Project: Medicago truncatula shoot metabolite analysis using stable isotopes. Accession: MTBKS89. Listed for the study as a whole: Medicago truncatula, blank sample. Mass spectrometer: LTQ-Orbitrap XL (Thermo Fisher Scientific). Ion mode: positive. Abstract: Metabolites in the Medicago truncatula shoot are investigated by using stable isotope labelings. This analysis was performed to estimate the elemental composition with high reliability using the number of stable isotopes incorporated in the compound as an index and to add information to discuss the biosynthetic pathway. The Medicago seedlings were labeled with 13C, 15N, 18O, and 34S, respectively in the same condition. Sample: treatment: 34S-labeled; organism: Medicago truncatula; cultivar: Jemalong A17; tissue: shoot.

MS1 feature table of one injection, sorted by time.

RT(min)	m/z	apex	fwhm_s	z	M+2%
15.59	219.018	1.3e5	20	-	-
15.59	181.071	1.3e5	7	-	-
15.59	275.089	1.2e5	7	-	-
15.59	517.224	1.2e5	7	-	-
15.59	338.076	1.1e5	14	-	-
15.59	267.144	1.1e5	9	-	-
15.59	325.113	1.0e5	7	-	-
15.59	279.988	1.0e5	9	-	-
15.59	327.103	1.0e5	11	-	-
15.62	167.562	4.4e5	14	2	-
15.62	130.526	1.7e5	11	-	-
15.65	356.155	5.2e5	10	1	-
15.65	361.111	3.1e5	10	1	-
15.65	321.118	2.6e5	12	1	-
15.65	339.129	1.7e5	10	1	-
15.65	303.108	1.7e5	8	-	-
15.69	158.081	5.2e5	8	-	-
15.69	302.196	1.4e5	10	-	-
15.72	243.183	3.6e5	8	2	-
15.72	485.359	1.5e5	8	-	-
15.76	228.123	5.4e5	9	1	-
15.76	133.061	3.8e5	1649	-	-
15.76	458.139	2.2e5	7	1	-
15.76	424.254	1.7e5	7	-	-
15.76	456.144	1.2e5	9	-	-
15.76	429.209	1.1e5	9	-	-
15.78	102.034	3.8e5	22	-	-
15.78	283.079	1.9e5	11	1	-
15.78	170.539	1.9e5	11	-	-
15.78	392.082	1.3e5	10	-	-
15.78	345.049	1.1e5	8	-	-
15.78	392.126	1.1e5	10	-	-
15.81	414.083	6.7e5	8	1	4
15.81	135.102	6.5e5	10	1	-
15.81	335.110	2.9e5	6	1	-
15.81	297.154	2.8e5	6	1	-
15.81	247.129	1.9e5	10	-	-
15.81	231.170	1.8e5	8	-	-
15.81	229.155	1.8e5	18	1	-
15.81	278.123	1.7e5	11	-	-
15.81	168.054	1.6e5	10	-	-
15.81	805.177	1.3e5	6	-	-
15.81	267.134	1.0e5	8	-	-
15.81	144.048	9.4e4	12	-	-
15.84	261.144	3.3e5	8	-	-
15.84	392.092	3.1e5	10	-	-
15.84	243.134	1.3e5	8	-	-
15.84	112.076	1.1e5	18	-	-
15.86	203.139	3.7e5	16	1	-
15.86	140.071	1.6e5	18	-	-
15.86	396.140	1.1e5	8	-	-
15.89	394.219	2.3e5	9	2	-
15.89	180.063	2.1e5	18	-	-
15.89	256.850	1.5e5	7	-	-
15.89	368.155	1.3e5	13	1	-
15.89	205.541	1.3e5	7	-	-
15.92	337.089	1.4e5	9	-	-
15.92	499.192	1.0e5	9	-	-
15.92	197.544	9.6e4	8	-	-
15.96	342.176	1.9e5	8	-	-
15.96	347.131	1.4e5	8	-	-
15.96	342.715	1.1e5	8	-	-
15.99	353.134	2.0e5	10	-	-
15.99	348.176	1.5e5	8	-	-
15.99	119.107	1.4e5	599	-	-
15.99	303.141	1.0e5	11	-	-
16.03	102.034	3.5e5	13	-	-
16.03	281.159	1.5e5	11	-	-
16.07	228.050	2.9e5	13	1	-
16.07	341.134	1.0e5	11	-	-
16.07	125.023	1.0e5	13	-	-
16.07	532.204	1.0e5	11	1	-
16.10	444.160	4.7e5	11	1	-
16.10	442.164	2.8e5	11	1	-
16.10	458.139	1.7e5	13	1	-
16.10	354.139	1.3e5	15	-	-
16.10	456.143	1.1e5	11	1	-
16.10	305.159	1.0e5	13	-	-
16.14	305.077	4.1e5	11	1	-
16.14	340.114	4.1e5	11	1	-
16.14	321.118	3.8e5	11	1	-
16.14	361.110	3.6e5	11	1	-
16.14	303.107	3.3e5	11	1	-
16.14	323.087	3.2e5	11	1	-
16.14	345.069	2.0e5	11	-	-
16.14	216.123	1.6e5	9	-	-
16.14	339.129	1.5e5	11	-	-
16.14	554.154	1.4e5	9	-	-
16.21	331.100	3.9e5	8	1	-
16.21	375.126	3.3e5	17	1	-
16.21	249.060	3.2e5	11	1	-
16.21	384.150	1.6e5	11	-	-
16.21	309.118	1.3e5	8	-	-
16.21	231.050	1.1e5	13	-	-
16.24	363.163	4.3e5	9	-	-
16.24	483.209	1.3e5	9	-	-
16.24	426.570	1.2e5	7	-	-
16.24	386.239	1.1e5	9	-	-
16.28	167.013	3.4e5	9	-	-
16.28	370.171	3.3e5	17	1	-
16.28	335.134	2.8e5	15	1	7
16.28	196.049	1.4e5	15	2	-
16.28	184.003	1.4e5	74	-	-
16.28	320.179	1.1e5	9	-	-
16.28	353.134	1.1e5	11	-	-
16.32	171.149	4.2e5	57	-	-
16.32	467.177	2.3e5	9	1	-
16.32	132.004	1.5e5	289	-	-
16.36	229.155	3.2e5	15	1	-
16.36	291.082	2.4e5	11	1	-
16.36	309.144	1.5e5	9	-	-
16.36	281.099	1.3e5	9	-	-
16.39	166.086	4.4e5	144	-	-
16.39	336.092	3.3e5	11	1	-
16.39	239.149	3.0e5	9	1	-
16.39	231.170	2.5e5	11	1	-
16.39	284.207	2.3e5	9	-	-
16.39	319.066	2.2e5	13	1	-
16.39	256.175	2.1e5	9	-	-
16.39	256.850	1.7e5	9	-	-
16.39	384.772	1.6e5	9	2	-
16.39	261.131	1.4e5	9	-	-
16.39	341.048	1.3e5	13	1	-
16.43	368.155	6.0e5	13	1	-
16.43	373.110	2.2e5	13	1	-
16.46	163.096	2.8e5	6	1	-
16.46	524.143	2.5e5	8	1	-
16.46	253.118	2.0e5	8	-	-
16.46	551.246	1.2e5	10	-	-
16.46	505.239	9.7e4	10	1	-
16.50	325.149	6.4e5	10	1	-
16.50	202.565	5.1e5	10	2	-
16.50	191.057	3.2e5	10	2	-
16.50	117.091	1.9e5	10	-	-
16.50	409.102	1.9e5	10	-	-
16.50	344.123	1.9e5	8	-	-
16.50	666.318	1.7e5	8	-	-
16.50	369.113	1.4e5	10	-	-
16.50	376.124	9.9e4	10	1	-
16.53	376.179	1.6e5	8	1	-
16.53	182.052	1.1e5	10	-	-
16.56	386.202	2.6e5	10	-	-
16.56	284.160	2.6e5	8	1	-
16.56	231.170	2.2e5	10	-	-
16.56	474.173	1.7e5	10	1	-
16.56	146.118	1.4e5	10	-	-
16.56	280.129	1.2e5	8	-	-
16.60	339.155	3.2e5	10	1	-
16.60	537.277	1.2e5	12	2	-
16.63	379.150	2.3e5	10	1	-
16.63	401.132	1.6e5	10	1	-
16.63	378.139	9.6e4	8	-	-
16.67	298.097	4.9e5	10	-	-
16.67	668.331	1.2e5	8	-	-
16.70	377.095	3.9e5	8	1	-
16.70	445.889	3.5e5	8	3	-
16.70	372.140	2.1e5	8	-	-
16.70	411.186	1.7e5	10	1	-
16.70	234.097	1.3e5	10	-	-
16.70	217.547	1.0e5	8	-	-
16.74	335.124	3.5e5	10	1	-
16.74	339.201	2.9e5	10	1	-
16.74	424.181	2.8e5	8	1	-
16.74	375.116	2.6e5	10	1	-
16.74	289.082	2.4e5	10	-	-
16.74	419.118	1.3e5	8	-	-
16.74	429.137	1.0e5	8	-	-
16.77	551.246	1.5e5	8	-	-
16.77	250.032	1.3e5	10	-	-
16.77	163.021	1.1e5	8	-	-
16.77	210.040	9.7e4	10	-	-
16.77	263.684	9.5e4	10	2	-
16.80	294.153	1.9e5	8	-	-
16.80	223.108	1.8e5	8	-	-
16.80	292.158	1.5e5	8	-	-
16.80	230.139	1.1e5	8	-	-
16.84	394.134	4.1e5	9	1	-
16.84	399.090	2.4e5	9	1	-
16.84	372.129	1.2e5	7	-	-
16.86	307.169	4.5e5	9	1	78
16.86	218.139	1.7e5	7	-	-
16.89	127.039	4.3e5	11	1	-
16.89	354.176	4.2e5	7	1	-
16.89	183.041	3.9e5	11	2	-
16.89	273.097	3.8e5	7	1	-
16.89	482.147	3.7e5	7	2	-
16.89	655.176	3.5e5	7	1	-
16.89	617.229	2.6e5	7	-	-
16.89	347.065	2.3e5	11	1	-
16.89	393.070	2.3e5	11	1	-
16.89	315.141	2.2e5	9	-	-
16.89	347.074	2.2e5	9	-	-
16.89	282.097	2.0e5	9	-	-
16.89	557.171	1.8e5	7	-	-
16.89	539.161	1.7e5	7	-	-
16.89	338.217	1.6e5	9	-	-
16.89	249.060	1.4e5	11	-	-
16.89	419.152	1.4e5	9	-	-
16.89	661.193	1.3e5	7	1	-
16.89	353.082	1.3e5	11	-	-
16.89	414.197	1.1e5	9	-	-
16.89	379.160	1.1e5	7	-	-
16.89	379.082	1.1e5	11	-	-
16.89	310.186	1.1e5	9	-	-
16.89	113.096	1.1e5	7	-	-
16.89	335.072	1.0e5	11	-	-
16.89	963.287	1.0e5	7	-	-
16.89	623.252	9.5e4	7	-	-
16.92	397.171	2.1e5	11	1	-
16.92	493.155	1.3e5	9	-	-
16.95	268.082	1.8e5	9	-	-
16.95	267.134	1.3e5	8	1	-
16.98	247.092	4.3e5	10	1	-
16.98	223.133	1.7e5	21	1	-
16.98	426.139	1.4e5	8	-	-
16.98	385.186	9.9e4	8	-	-
17.05	509.188	5.7e5	9	1	3
17.05	361.110	4.2e5	9	1	-
17.05	429.210	1.5e5	9	1	-
17.05	318.155	1.5e5	11	-	-
17.05	387.201	1.5e5	14	1	-
17.05	407.228	1.4e5	9	-	-
17.05	303.107	1.4e5	9	-	-
17.05	422.238	1.3e5	10	-	-
17.05	339.129	1.3e5	9	-	-
17.05	424.254	1.3e5	9	-	-
17.05	351.166	1.2e5	10	-	-
17.05	427.194	1.1e5	11	1	-
17.05	321.118	1.0e5	9	-	-
17.16	428.165	2.1e5	7	1	-
17.16	484.155	1.7e5	9	-	-
17.16	497.177	1.3e5	7	1	-
17.16	482.159	1.3e5	9	-	-
17.16	426.169	1.1e5	9	-	-
17.19	302.123	2.7e5	8	-	-
17.19	324.105	9.9e4	8	-	-
17.21	367.113	1.5e5	8	-	-
17.21	346.128	1.1e5	7	-	-
17.21	386.202	1.0e5	6	-	-
17.21	281.113	9.7e4	9	-	-
17.23	506.214	2.6e5	6	1	-
17.23	697.272	2.4e5	9	1	-
17.23	573.266	1.6e5	7	-	-
17.23	543.219	1.2e5	7	1	-
17.23	295.129	1.2e5	7	-	-
17.23	295.165	1.2e5	7	-	-
17.23	205.064	1.1e5	9	-	-
17.23	205.132	9.9e4	7	-	-
17.26	167.013	4.3e5	75	-	-
17.26	125.986	3.4e5	165	-	-
17.26	289.050	2.8e5	10	1	-
17.26	609.302	2.2e5	7	1	-
17.26	439.171	1.9e5	7	1	-
17.26	595.374	1.5e5	9	1	-
17.26	237.087	1.4e5	7	-	-
17.26	571.250	1.3e5	12	1	-
17.26	638.219	1.2e5	7	-	-
17.26	206.105	1.0e5	9	-	-
17.26	170.060	9.6e4	7	-	-
17.28	146.060	6.7e5	7	1	-
17.28	159.092	3.5e5	7	-	-
17.28	447.134	2.6e5	7	1	36
17.28	144.081	2.5e5	7	1	-
17.28	132.081	2.1e5	7	-	-
17.28	651.224	1.9e5	7	1	-
17.28	227.079	1.3e5	7	-	-
17.28	224.071	1.1e5	7	-	-
17.28	118.065	1.1e5	9	-	-
17.31	623.209	3.5e5	8	1	-
17.31	567.255	2.8e5	8	1	-
17.31	304.112	1.1e5	6	-	-
17.33	279.145	3.9e5	7	-	-
17.33	593.198	3.6e5	8	1	-
17.33	202.067	3.2e5	8	2	-
17.33	419.152	2.7e5	8	-	-
17.33	167.107	1.5e5	8	-	-
17.33	365.181	1.4e5	7	-	-
17.33	203.128	1.2e5	8	-	-
17.33	347.170	1.1e5	8	-	-
17.33	222.581	9.4e4	7	-	-
17.36	379.160	3.2e5	8	-	-
17.36	397.170	2.4e5	7	-	-
17.36	414.197	2.4e5	8	-	-
17.36	436.145	2.2e5	8	-	-
17.36	420.259	1.8e5	7	-	-
17.36	185.117	1.6e5	8	-	-
17.36	441.100	1.6e5	7	-	-
17.36	428.165	1.5e5	8	-	-
17.36	879.911	1.1e5	5	-	-
17.36	426.169	1.1e5	10	-	-
17.39	406.134	4.9e5	9	1	-
17.39	135.102	2.0e5	12	-	-
17.39	353.087	1.1e5	9	-	-
17.42	411.090	2.1e5	9	1	-
17.42	556.212	1.2e5	7	-	-
17.45	375.116	2.1e5	11	1	-
17.45	264.108	2.0e5	9	-	-
17.45	336.108	1.6e5	11	1	-
17.45	376.179	1.5e5	7	-	-
17.45	349.186	1.4e5	7	-	-
17.45	428.176	1.4e5	9	-	-
17.45	613.176	9.8e4	11	1	-
17.48	335.124	1.4e5	9	-	-
17.48	382.171	9.5e4	9	-	-
17.51	281.113	4.9e5	9	1	-
17.51	300.202	3.4e5	9	1	-
17.51	305.157	1.4e5	7	-	-
17.51	328.233	1.3e5	9	-	-
17.51	283.175	1.3e5	9	-	-
17.54	406.171	2.8e5	8	1	-
17.54	394.134	2.4e5	8	1	-
17.54	399.090	1.1e5	8	-	-
17.58	204.087	4.4e5	10	-	-
17.58	321.118	2.0e5	10	1	-
17.58	391.148	1.8e5	10	-	-
17.58	356.155	1.5e5	10	-	-
17.58	340.160	1.3e5	10	-	-
17.58	361.110	1.1e5	10	-	-
17.61	158.961	4.3e5	8	-	-
17.61	424.254	2.2e5	8	1	-
17.61	316.212	2.1e5	10	1	-
17.61	209.154	1.8e5	8	-	-
17.61	227.983	1.6e5	8	-	-
17.61	111.020	1.6e5	10	-	-
17.61	429.210	1.6e5	8	-	-
17.61	199.988	1.5e5	8	-	-
17.61	156.077	1.4e5	8	-	-
17.61	358.113	1.4e5	10	1	-
17.61	503.260	1.3e5	15	1	-
17.61	380.095	1.2e5	10	-	-
17.61	421.134	1.2e5	8	-	-
17.61	236.939	1.2e5	8	-	-
17.65	196.060	3.6e5	10	-	-
17.65	421.145	3.2e5	10	1	-
17.65	375.092	2.7e5	10	1	-
17.65	410.202	2.0e5	8	-	-
17.65	426.101	1.6e5	10	-	-
17.65	403.196	1.4e5	8	1	-
17.65	404.119	1.3e5	10	-	-
17.65	386.108	1.2e5	8	-	-
17.65	319.668	1.2e5	8	2	-
17.65	432.184	1.0e5	8	-	-
17.68	509.188	6.3e5	11	1	-
17.68	264.048	2.3e5	11	-	-
17.68	436.342	2.1e5	66	1	-
17.72	349.186	1.5e5	9	-	-
17.72	337.139	1.4e5	11	-	-
17.72	371.168	1.1e5	9	-	-
17.75	331.100	3.6e5	8	1	-
17.75	194.549	2.1e5	8	-	-
17.75	392.137	1.1e5	8	-	-
17.75	314.181	1.0e5	8	-	-
17.79	392.119	2.4e5	8	-	-
17.79	397.074	1.0e5	12	-	-
17.82	214.107	4.6e5	10	1	-
17.82	478.192	2.1e5	10	1	-
17.82	127.039	2.0e5	13	-	-
17.82	421.158	1.6e5	10	-	-
17.82	256.557	1.2e5	8	-	-
17.82	236.044	1.1e5	13	-	-
17.82	553.114	1.1e5	10	-	-
17.86	158.961	6.1e5	8	-	-
17.86	195.088	4.2e5	1134	-	-
17.86	163.096	2.6e5	11	-	-
17.86	158.003	2.5e5	289	-	-
17.86	199.988	2.1e5	8	-	-
17.86	227.983	1.9e5	8	-	-
17.86	156.077	1.6e5	8	-	-
17.86	236.939	1.5e5	8	-	-
17.86	173.030	1.3e5	170	-	-
17.86	265.155	1.3e5	8	-	-
17.89	102.034	4.1e5	48	-	-
17.89	347.131	3.4e5	11	1	-
17.89	325.149	2.4e5	11	1	-
17.89	398.202	2.2e5	16	-	-
17.89	382.207	2.0e5	11	1	-
17.89	387.162	1.9e5	11	1	-
17.89	202.565	1.4e5	11	-	-
17.93	695.882	5.0e5	11	2	-
17.93	234.133	2.5e5	9	-	-
17.93	484.155	1.8e5	9	-	-
17.93	546.208	1.6e5	11	1	-
17.93	482.159	1.5e5	9	-	-
17.93	377.178	1.1e5	35	1	-
17.97	367.160	2.9e5	10	1	-
17.97	411.199	1.4e5	9	-	-
17.97	175.148	1.3e5	9	-	-
17.97	406.243	1.1e5	9	-	-
17.97	353.196	9.8e4	9	-	-
18.00	403.196	6.0e5	10	1	-
18.00	516.198	1.5e5	8	-	-
18.00	294.861	1.2e5	10	3	-
18.03	222.070	2.3e5	10	-	-
18.03	210.562	1.7e5	10	-	-
18.06	249.060	5.2e5	10	1	-
18.06	305.123	1.4e5	10	-	-
18.06	407.086	1.2e5	10	-	-
18.06	323.134	1.2e5	10	-	-
18.06	201.557	1.1e5	10	-	-
18.06	384.186	1.1e5	14	1	-
